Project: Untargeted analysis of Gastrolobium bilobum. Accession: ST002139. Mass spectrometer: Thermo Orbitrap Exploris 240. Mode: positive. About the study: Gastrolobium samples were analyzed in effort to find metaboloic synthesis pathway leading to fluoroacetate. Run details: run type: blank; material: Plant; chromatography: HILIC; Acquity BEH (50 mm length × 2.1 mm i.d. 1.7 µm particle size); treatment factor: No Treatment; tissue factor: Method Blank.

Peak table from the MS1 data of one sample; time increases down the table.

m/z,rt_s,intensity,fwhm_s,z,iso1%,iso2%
525.3527,74,8.1e4,1,3,119,-
95.0561,74,4.3e4,2,-,-,-
100.1120,74,7.0e5,2,-,-,-
199.9753,74,8.5e4,6,-,-,-
164.1279,74,4.0e4,1,-,-,-
477.2829,74,4.0e4,4,-,-,-
180.1090,74,4.0e4,2,-,-,-
504.3483,74,2.3e5,1,2,72,-
336.5679,74,1.9e5,1,3,55,-
432.2802,74,4.7e4,4,-,-,-
102.1293,74,3.9e4,4,-,-,-
362.7589,74,4.2e5,2,1,18,-
248.1699,74,6.9e4,1,-,-,-
645.9368,74,6.4e4,1,-,-,-
241.2036,74,2.1e5,1,2,39,-
55.0372,74,1.1e6,1,-,-,-
82.0480,74,5.2e5,1,-,-,-
96.0636,74,1.8e5,21,-,-,-
242.1750,74,1.3e5,1,-,-,-
66.0338,74,6.4e5,1,-,-,-
363.2606,74,2.2e5,2,2,34,-
378.2036,75,5.9e4,2,-,-,-
200.2373,75,5.4e4,2,-,-,-
206.0667,75,5.1e4,4,-,-,-
290.1613,75,3.9e4,1,-,-,-
56.0495,75,2.1e6,1,-,-,-
124.0868,75,1.8e6,14,1,9,-
82.0480,75,5.7e5,2,-,-,-
272.1506,75,4.7e5,24,1,20,-
278.5683,75,3.8e4,1,-,-,-
100.1120,75,6.9e5,1,-,-,-
151.0965,75,4.3e4,1,-,-,-
189.0698,75,3.8e4,4,-,-,-
55.0416,75,1.3e6,1,-,-,-
88.0756,75,6.4e5,4,-,-,-
204.0840,75,4.2e4,5,-,-,-
70.0651,76,4.0e5,2,-,-,-
232.1695,76,4.5e4,1,-,-,-
53.0260,76,1.7e5,16,-,-,-
181.9882,76,9.6e4,14,-,-,-
